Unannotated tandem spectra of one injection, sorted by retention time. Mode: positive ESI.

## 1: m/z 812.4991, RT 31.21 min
1. 93.070|3
2. 95.086|6
3. 105.070|4
4. 107.049|3
5. 107.086|3
6. 109.101|4
7. 110.021|4
8. 117.070|2
9. 119.086|4
10. 120.966|17
11. 131.085|3
12. 142.026|26
13. 150.091|5
14. 155.009|3
15. 173.133|4
16. 184.073|66
17. 206.060|2
18. 207.998|100
19. 282.281|3
20. 313.273|43
21. 340.115|8
22. 341.211|3
23. 341.305|9
24. 367.283|4
25. 395.315|5
26. 437.324|7
27. 449.361|3
28. 578.343|6
29. 605.550|21
30. 627.534|9
31. 629.473|5
32. 653.475|4
33. 671.491|7
34. 714.462|3
35. 725.361|4
36. 752.409|3

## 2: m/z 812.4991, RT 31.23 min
1. 184.016|2
2. 207.893|14
3. 223.125|2
4. 313.330|10
5. 341.296|4
6. 358.288|2
7. 419.278|2
8. 437.430|3
9. 449.456|2
10. 454.366|3
11. 482.359|2
12. 500.465|2
13. 560.384|5
14. 578.451|20
15. 579.308|2
16. 590.518|5
17. 592.480|2
18. 605.633|10
19. 627.647|15
20. 633.414|2
21. 635.649|4
22. 645.605|2
23. 653.645|10
24. 671.589|34
25. 682.874|1
26. 689.744|4
27. 714.606|14
28. 715.640|2
29. 725.500|26
30. 733.573|3
31. 751.476|15
32. 753.615|15
33. 769.602|15
34. 776.603|12
35. 794.538|100
36. 795.558|6

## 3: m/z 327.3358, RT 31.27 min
1. 98.984|100
2. 102.099|4
3. 109.101|7
4. 109.918|3
5. 153.069|9
6. 161.111|4
7. 164.920|6
8. 174.991|13
9. 177.947|4
10. 215.070|8
11. 229.101|6
12. 233.036|16
13. 249.205|3
14. 262.155|4
15. 267.836|4
16. 309.062|6

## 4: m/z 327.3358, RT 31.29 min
1. 98.960|1
2. 133.097|4
3. 164.962|2
4. 169.024|1
5. 171.182|1
6. 175.077|6
7. 187.142|3
8. 197.010|1
9. 205.111|1
10. 213.263|2
11. 225.187|1
12. 238.128|2
13. 242.092|1
14. 244.895|2
15. 250.950|100
16. 251.777|1
17. 253.122|3
18. 254.183|2
19. 265.210|3
20. 267.180|4
21. 268.273|1
22. 269.275|2
23. 271.108|2
24. 281.270|17
25. 282.210|5
26. 283.135|1
27. 284.040|1
28. 287.153|1
29. 295.250|3
30. 309.276|12

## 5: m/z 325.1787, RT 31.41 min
1. 109.077|1
2. 128.101|1
3. 137.154|1
4. 142.121|1
5. 149.136|1
6. 151.182|1
7. 153.053|1
8. 156.123|1
9. 163.191|1
10. 164.186|1
11. 165.182|1
12. 170.108|1
13. 171.175|1
14. 177.204|1
15. 185.174|1
16. 198.249|1
17. 199.249|1
18. 213.201|2
19. 225.263|1
20. 227.282|1
21. 237.166|1
22. 240.231|1
23. 241.293|1
24. 251.040|1
25. 254.290|2
26. 268.327|1
27. 269.317|2
28. 279.258|1
29. 281.220|1
30. 283.127|2
31. 289.223|11
32. 297.368|1
33. 306.334|1
34. 307.290|25
35. 308.303|17
36. 325.183|100

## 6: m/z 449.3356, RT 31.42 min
1. 109.064|8
2. 109.100|6
3. 128.954|6
4. 135.846|5
5. 180.037|8
6. 206.054|11
7. 224.065|6
8. 227.088|5
9. 235.080|56
10. 304.247|5
11. 308.175|5
12. 325.890|6
13. 350.241|18
14. 411.330|6
15. 418.401|6
16. 431.299|100
17. 432.279|11

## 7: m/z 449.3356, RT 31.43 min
1. 149.146|1
2. 154.983|1
3. 181.156|2
4. 235.072|4
5. 252.243|2
6. 290.155|2
7. 335.248|1
8. 341.110|2
9. 386.259|1
10. 389.281|5
11. 389.989|2
12. 391.296|2
13. 404.272|2
14. 411.246|1
15. 413.286|2
16. 414.191|1
17. 421.381|1
18. 422.315|1
19. 431.311|100
20. 432.310|13
21. 433.180|2

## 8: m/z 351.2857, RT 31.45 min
1. 133.095|2
2. 137.156|1
3. 189.177|3
4. 193.185|1
5. 198.185|1
6. 209.110|2
7. 212.251|2
8. 233.204|1
9. 234.231|1
10. 249.283|2
11. 250.245|1
12. 277.138|1
13. 279.150|1
14. 285.333|3
15. 293.273|1
16. 299.206|1
17. 316.345|1
18. 319.189|1
19. 334.348|9
20. 351.281|100

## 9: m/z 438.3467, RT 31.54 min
1. 259.191|3
2. 260.216|3
3. 324.914|1
4. 326.975|1
5. 392.296|17
6. 393.265|100
7. 394.376|1
8. 403.327|2
9. 410.307|2
10. 420.417|10
11. 421.342|5

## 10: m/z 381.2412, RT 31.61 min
1. 177.058|12
2. 268.211|33
3. 326.260|31
4. 337.304|29
5. 353.438|100

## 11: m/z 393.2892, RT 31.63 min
1. 113.112|25
2. 123.077|6
3. 148.993|70
4. 149.962|46
5. 150.924|32
6. 155.000|44
7. 165.216|6
8. 167.115|20
9. 168.101|16
10. 219.103|12
11. 249.262|5
12. 261.211|5
13. 262.132|8
14. 262.999|8
15. 280.174|100
16. 281.089|80
17. 282.090|10
18. 285.132|4
19. 291.266|10
20. 292.170|4
21. 306.768|8
22. 310.943|7
23. 321.241|5
24. 323.215|4
25. 330.011|7
26. 333.276|4
27. 335.216|14
28. 337.220|27
29. 343.307|19
30. 349.048|7
31. 351.322|5
32. 359.210|10
33. 361.386|11
34. 365.930|7
35. 375.358|63
36. 376.783|24

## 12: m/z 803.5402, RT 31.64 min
1. 147.020|6
2. 184.073|100
3. 185.077|9
4. 221.858|5
5. 254.278|7
6. 298.757|5
7. 384.707|6
8. 430.256|6
9. 457.757|6
10. 463.208|8
11. 581.290|6
12. 594.064|5
13. 644.309|6
14. 662.484|19

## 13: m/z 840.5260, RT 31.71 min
1. 91.054|3
2. 93.070|3
3. 95.085|5
4. 105.069|4
5. 107.049|3
6. 107.085|2
7. 109.064|4
8. 109.102|3
9. 117.070|4
10. 119.085|4
11. 120.966|4
12. 121.100|3
13. 124.999|2
14. 129.070|3
15. 131.086|4
16. 135.080|3
17. 145.101|2
18. 147.080|2
19. 155.010|3
20. 167.980|3
21. 171.116|3
22. 184.073|100
23. 189.089|3
24. 207.997|27
25. 294.314|6
26. 310.309|4
27. 323.199|4
28. 341.304|39
29. 392.290|4
30. 557.418|3
31. 633.579|5
32. 655.565|8
33. 663.488|3
34. 681.503|14
35. 699.516|13
36. 779.492|2

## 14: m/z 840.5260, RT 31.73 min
1. 183.979|5
2. 207.987|2
3. 341.349|7
4. 392.363|3
5. 466.118|2
6. 513.661|2
7. 572.395|2
8. 584.267|2
9. 633.163|2
10. 633.804|3
11. 655.705|29
12. 663.698|5
13. 676.620|2
14. 681.682|13
15. 688.495|3
16. 699.709|39
17. 700.623|4
18. 708.767|2
19. 717.789|3
20. 740.599|17
21. 742.784|4
22. 752.458|2
23. 753.623|7
24. 755.688|2
25. 761.527|6
26. 779.604|9
27. 781.669|5
28. 782.647|5
29. 786.768|4
30. 795.541|2
31. 796.782|4
32. 797.628|20
33. 804.576|26
34. 822.578|100
35. 823.564|4
36. 840.522|46

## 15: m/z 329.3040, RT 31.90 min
1. 90.030|3
2. 98.984|100
3. 112.963|3
4. 128.953|7
5. 137.058|4
6. 143.033|4
7. 160.126|4
8. 187.112|4
9. 195.035|7
10. 199.057|4
11. 225.138|4
12. 247.024|4
13. 255.121|7
14. 268.263|6
15. 307.732|3

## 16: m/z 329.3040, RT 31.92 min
1. 106.997|2
2. 109.139|3
3. 123.060|1
4. 137.016|2
5. 170.927|4
6. 174.943|5
7. 176.978|3
8. 181.015|3
9. 185.126|2
10. 187.097|7
11. 195.006|2
12. 197.082|2
13. 201.211|1
14. 209.053|4
15. 215.182|2
16. 247.059|7
17. 250.969|45
18. 251.892|1
19. 252.958|100
20. 255.197|6
21. 257.132|4
22. 259.296|1
23. 268.893|5
24. 271.282|5
25. 273.060|10
26. 283.246|2
27. 284.190|6
28. 287.168|2
29. 293.251|4
30. 297.169|2
31. 302.741|4
32. 311.275|40
33. 312.130|1

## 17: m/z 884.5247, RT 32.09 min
1. 95.085|5
2. 105.070|3
3. 109.101|3
4. 125.000|4
5. 139.968|2
6. 155.009|3
7. 167.980|4
8. 184.073|100
9. 186.015|4
10. 221.791|2
11. 278.123|3
12. 285.273|3
13. 298.307|4
14. 341.304|32
15. 395.318|2
16. 421.195|7
17. 465.236|5
18. 490.699|3
19. 508.277|4
20. 513.232|6
21. 515.709|2
22. 590.883|3
23. 600.228|6
24. 674.612|3
25. 681.507|3
26. 699.524|4
27. 708.423|3
28. 717.421|3
29. 735.451|3
30. 797.506|53
31. 843.765|2

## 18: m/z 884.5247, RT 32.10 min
1. 184.002|3
2. 341.368|6
3. 464.524|4
4. 465.378|3
5. 506.532|4
6. 508.477|4
7. 509.297|4
8. 510.435|3
9. 524.470|9
10. 532.419|3
11. 545.295|3
12. 600.295|8
13. 601.297|4
14. 624.771|10
15. 681.572|11
16. 699.648|44
17. 717.533|4
18. 743.631|5
19. 756.746|5
20. 761.591|9
21. 779.516|6
22. 786.665|5
23. 796.537|6
24. 797.602|100
25. 799.419|6
26. 800.490|3
27. 824.672|3
28. 825.679|8
29. 826.600|5
30. 839.861|3
31. 840.568|4
32. 848.682|19
33. 865.990|20
34. 866.621|94
35. 867.566|6
36. 875.711|3

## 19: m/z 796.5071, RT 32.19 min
1. 184.010|15
2. 319.308|4
3. 332.185|4
4. 364.353|8
5. 415.444|6
6. 432.267|6
7. 451.361|12
8. 460.295|4
9. 520.522|5
10. 529.277|3
11. 530.397|7
12. 531.547|6
13. 538.317|4
14. 556.321|7
15. 611.606|7
16. 613.674|14
17. 629.624|6
18. 637.583|4
19. 640.642|8
20. 641.244|4
21. 655.564|65
22. 656.230|4
23. 673.705|6
24. 696.584|5
25. 698.572|9
26. 699.482|4
27. 709.405|11
28. 712.079|4
29. 715.844|5
30. 722.797|4
31. 734.586|4
32. 737.607|25
33. 740.403|7
34. 753.632|31
35. 778.572|100
36. 779.420|10

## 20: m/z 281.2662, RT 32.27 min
1. 106.994|10
2. 149.119|3
3. 168.969|2
4. 192.025|6
5. 198.117|9
6. 223.194|16
7. 225.265|8
8. 226.183|3
9. 227.137|7
10. 246.302|14
11. 249.090|10
12. 253.137|6
13. 265.330|100

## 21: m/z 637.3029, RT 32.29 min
1. 147.117|1
2. 184.073|1
3. 239.047|1
4. 295.107|1
5. 329.242|44
6. 330.246|57
7. 331.248|16
8. 337.023|7
9. 393.085|16
10. 469.117|5
11. 525.179|41
12. 581.241|100

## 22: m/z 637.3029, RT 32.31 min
1. 329.325|14
2. 330.190|13
3. 513.556|1
4. 525.301|3
5. 581.248|100
6. 581.905|4

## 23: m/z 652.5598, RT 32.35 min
1. 133.003|12
2. 135.092|10
3. 137.054|13
4. 146.981|11
5. 169.179|15
6. 184.095|12
7. 184.968|30
8. 186.101|19
9. 190.091|29
10. 226.900|11
11. 237.118|19
12. 267.277|12
13. 286.268|25
14. 290.273|16
15. 306.215|16
16. 335.277|30
17. 341.391|100
18. 360.076|11
19. 367.417|10
20. 384.252|16
21. 385.153|37
22. 464.530|39
23. 468.517|28
24. 474.326|14
25. 490.450|13
26. 499.455|26
27. 511.449|17
28. 528.526|32
29. 542.585|24
30. 554.652|26
31. 561.697|24
32. 592.796|88
33. 597.386|64
34. 610.687|13
35. 633.904|17
36. 634.970|19

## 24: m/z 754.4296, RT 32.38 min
1. 206.111|7
2. 223.165|10
3. 224.101|5
4. 264.140|5
5. 265.145|2
6. 289.080|2
7. 363.143|8
8. 364.184|8
9. 443.152|11
10. 444.172|7
11. 448.519|7
12. 449.484|8
13. 461.144|8
14. 462.177|3
15. 466.746|5
16. 467.473|5
17. 474.432|3
18. 532.448|11
19. 533.419|11
20. 548.474|3
21. 613.615|3
22. 614.604|11
23. 615.655|3
24. 631.477|13
25. 632.501|48
26. 655.523|4
27. 656.716|2
28. 694.571|2
29. 695.528|6
30. 710.563|7
31. 711.437|12
32. 712.474|100
33. 735.831|6
34. 736.920|7
35. 737.634|12
36. 738.523|13

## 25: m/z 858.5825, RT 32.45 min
1. 184.015|19
2. 207.998|2
3. 506.492|6
4. 524.465|3
5. 574.402|1
6. 648.443|1
7. 651.663|5
8. 660.640|2
9. 673.598|21
10. 688.632|3
11. 691.676|1
12. 700.553|3
13. 702.657|14
14. 713.833|1
15. 717.593|4
16. 718.534|15
17. 719.768|1
18. 735.553|2
19. 760.672|4
20. 770.408|1
21. 771.598|16
22. 799.689|7
23. 814.689|2
24. 815.579|4
25. 822.663|25
26. 826.717|2
27. 840.660|100
28. 841.706|2

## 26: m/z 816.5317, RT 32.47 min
1. 95.085|3
2. 104.107|2
3. 105.070|2
4. 109.101|2
5. 117.070|2
6. 123.117|1
7. 124.999|3
8. 147.079|1
9. 155.010|3
10. 161.096|2
11. 184.073|100
12. 185.077|6
13. 186.078|1
14. 187.147|1
15. 189.127|2
16. 208.070|2
17. 257.190|2
18. 271.205|2
19. 281.191|2
20. 291.107|2
21. 299.200|8
22. 310.310|4
23. 317.211|5
24. 335.221|2
25. 341.304|34
26. 391.247|2
27. 395.315|18
28. 517.387|4
29. 519.406|2
30. 631.406|3
31. 633.507|13
32. 639.495|3
33. 657.508|7
34. 675.523|6
35. 729.383|4
36. 757.498|2

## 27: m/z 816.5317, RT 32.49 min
1. 184.016|1
2. 223.201|2
3. 276.063|1
4. 341.389|1
5. 342.264|1
6. 396.105|2
7. 465.322|3
8. 466.335|1
9. 510.595|2
10. 548.214|1
11. 551.584|1
12. 552.447|1
13. 562.226|1
14. 580.256|1
15. 581.670|1
16. 628.752|1
17. 633.268|7
18. 646.609|1
19. 649.529|2
20. 653.531|2
21. 657.757|1
22. 675.643|8
23. 692.502|5
24. 693.712|3
25. 720.417|1
26. 727.340|1
27. 729.488|11
28. 731.449|3
29. 732.747|3
30. 737.298|1
31. 757.601|3
32. 762.362|2
33. 772.905|3
34. 773.600|4
35. 798.681|17
36. 816.540|100

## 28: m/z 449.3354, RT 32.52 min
1. 95.085|5
2. 96.049|2
3. 127.011|3
4. 155.010|3
5. 166.089|2
6. 168.137|4
7. 179.044|5
8. 180.038|26
9. 181.057|3
10. 184.074|5
11. 188.979|3
12. 190.165|2
13. 191.993|3
14. 206.054|19
15. 208.068|4
16. 224.064|8
17. 226.252|5
18. 234.086|5
19. 235.080|100
20. 238.982|2
21. 250.199|3
22. 292.294|3
23. 295.316|7
24. 308.295|8
25. 348.228|4
26. 350.240|22
27. 366.237|13
28. 377.379|3
29. 380.852|3
30. 411.336|8
31. 414.272|5
32. 431.299|70
33. 432.284|27

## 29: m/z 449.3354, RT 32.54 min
1. 155.029|2
2. 171.135|1
3. 184.141|1
4. 235.052|7
5. 311.216|2
6. 391.396|2
7. 406.225|1
8. 407.433|2
9. 413.312|1
10. 414.200|1
11. 429.410|1
12. 430.425|2
13. 431.323|100
14. 432.370|12
15. 440.776|1

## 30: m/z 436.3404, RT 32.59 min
1. 150.962|2
2. 152.050|3
3. 154.174|1
4. 171.129|2
5. 172.180|1
6. 279.211|1
7. 296.316|4
8. 322.977|3
9. 323.977|2
10. 324.997|5
11. 390.333|4
12. 391.292|100
13. 392.246|15
14. 401.407|3
15. 418.452|12
16. 419.510|6

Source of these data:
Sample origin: Mus musculus
Acquired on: LTQ Orbitrap Velos
Preparation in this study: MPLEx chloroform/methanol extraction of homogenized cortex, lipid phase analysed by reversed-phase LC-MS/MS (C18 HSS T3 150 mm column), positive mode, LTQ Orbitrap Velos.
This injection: method: LC-MS/MS lipidomics, positive mode, C18 150 mm; material: brain cortex; treatment: mock (PBS); strain: C57BL/6J; extract: MPLEx chloroform/methanol, lipid phase; time: 6 days
Dataset: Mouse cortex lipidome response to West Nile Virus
